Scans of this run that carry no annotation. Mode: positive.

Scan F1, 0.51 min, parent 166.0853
strong (>30%): 120.0788 166.0847
medium (5-30%): 131.0480
weak (<5%): 103.0521 107.0443 120.0529 121.0560 121.0804 136.0448 149.0586

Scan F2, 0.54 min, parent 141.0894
strong (>30%): 97.0621 141.0878
medium (5-30%): 95.0477 98.0662 100.0658 113.0636 113.9651 122.0229 124.0367 127.0330

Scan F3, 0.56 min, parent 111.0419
strong (>30%): 111.0420
medium (5-30%): 81.0300 83.0461 86.9964

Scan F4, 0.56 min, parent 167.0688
strong (>30%): 120.0798 167.0656
medium (5-30%): 82.0113 84.9573 103.0522 107.0845 110.9581 121.0809 123.0405 150.0970

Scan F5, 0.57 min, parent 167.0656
strong (>30%): 120.0795 167.0686
medium (5-30%): 107.0514 113.0573 121.0816 123.0445 131.0614 148.0762 149.0570 149.0872

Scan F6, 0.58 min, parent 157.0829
strong (>30%): 157.0838
medium (5-30%): 97.0240 110.0700 111.0422 111.0811 113.0578 120.0103 133.0550 134.1073 141.0904

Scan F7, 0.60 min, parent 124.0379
strong (>30%): 124.0391
medium (5-30%): 81.0606 83.0474 114.0475

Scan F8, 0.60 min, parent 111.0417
strong (>30%): 111.0425
weak (<5%): 93.0328

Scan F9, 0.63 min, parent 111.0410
strong (>30%): 111.0428
medium (5-30%): 87.0016

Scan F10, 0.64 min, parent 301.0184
strong (>30%): 186.0891 221.0574
medium (5-30%): 185.0818 187.0887 195.1107 209.0022 219.0426 223.0267 223.0547 299.2336

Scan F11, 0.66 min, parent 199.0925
strong (>30%): 199.0914
medium (5-30%): 81.0295 95.0451 99.0428 114.0394 124.0698 137.0567 139.0759 153.0854 167.0347

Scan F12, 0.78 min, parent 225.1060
strong (>30%): 225.1093
medium (5-30%): 105.0668 122.0903 140.1153 149.0189 154.9365 165.0845 181.1404 191.0748 209.1506

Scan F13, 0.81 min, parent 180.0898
strong (>30%): 171.0845 180.0889
medium (5-30%): 119.0434 121.0475 126.0489 127.0077 153.0263 163.0363 166.0643 171.0385

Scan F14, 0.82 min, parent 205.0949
strong (>30%): 188.0709
medium (5-30%): 115.0533 139.0513 141.0920 146.0572 147.0532 169.0900 172.0475 175.0497 181.0586

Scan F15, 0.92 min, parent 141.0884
strong (>30%): 97.0628 109.0403 141.0908
medium (5-30%): 81.0710 83.0826 85.0626 95.0807 118.0441 125.0960 139.0445

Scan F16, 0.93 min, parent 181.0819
strong (>30%): 181.0822
medium (5-30%): 95.0452 101.0368 109.0262 151.0408 159.9656 165.0869 171.0867
weak (<5%): 99.0393 121.0400

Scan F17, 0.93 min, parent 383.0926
strong (>30%): 183.0983 225.1065 383.0913
medium (5-30%): 145.1093 157.9527 213.0392 213.0691 223.1025 227.0660 340.1525

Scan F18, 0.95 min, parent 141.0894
strong (>30%): 97.0622 109.0368 118.0446
medium (5-30%): 81.0662 95.0819 107.0876 113.0978 123.0800 125.0952 127.0452

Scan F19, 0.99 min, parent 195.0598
strong (>30%): 195.0614
medium (5-30%): 86.0945 109.9559 135.0442 135.0803 154.9389 177.0960 179.0651 183.0689

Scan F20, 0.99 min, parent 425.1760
strong (>30%): 425.1782
medium (5-30%): 120.0825 225.1036 228.1302 237.0744 251.1292 267.1139 267.1456 423.0898 423.1678

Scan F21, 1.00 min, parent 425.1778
strong (>30%): 425.1801
medium (5-30%): 139.0385 181.0804 225.1065 238.8886 267.1214 268.1598 273.0697 289.0473 327.0455

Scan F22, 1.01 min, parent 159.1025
strong (>30%): 97.0615 141.0900
medium (5-30%): 99.0773 113.0957 123.0732 150.0592
weak (<5%): 74.9314 106.9907 114.0805 149.0613

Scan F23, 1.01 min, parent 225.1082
strong (>30%): 225.1082
medium (5-30%): 98.0208 139.0754 149.0941 161.0229 181.0933 207.0351 207.1052 220.0625
weak (<5%): 164.0717

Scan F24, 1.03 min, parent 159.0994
strong (>30%): 141.0901
medium (5-30%): 95.0830 97.0632 99.0788 159.0968
weak (<5%): 79.0500 83.0027 93.0673 123.0780 145.0517

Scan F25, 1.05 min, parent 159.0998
strong (>30%): 141.0904
medium (5-30%): 97.0617 99.0790 159.1024
weak (<5%): 98.0673 123.0805 127.0718 133.0498 134.9933 142.0891

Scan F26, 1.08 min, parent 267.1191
strong (>30%): 267.1190
medium (5-30%): 105.0673 107.0494 121.0718 137.0947 173.0975 199.0055 230.0155 231.0315 239.0826

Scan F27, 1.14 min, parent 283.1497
strong (>30%): 283.1509
medium (5-30%): 124.9848 153.0547 191.0233 203.0878 204.0766 207.2042 211.0725 233.0732 281.1428

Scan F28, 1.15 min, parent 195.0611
strong (>30%): 195.0632
medium (5-30%): 89.0616 133.0819 140.9200 141.0604 155.0755 177.0929 179.0690 186.0741 191.0249

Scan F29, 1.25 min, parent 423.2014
strong (>30%): 223.0942 225.1090
medium (5-30%): 123.0409 140.0469 205.0863 226.1137 227.1250 291.0948 340.1697 369.1869

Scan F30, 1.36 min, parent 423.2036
strong (>30%): 223.0925 225.1090
medium (5-30%): 224.0968 249.0794 291.0855
weak (<5%): 139.0373 207.0966 226.1109 265.1401 311.1177
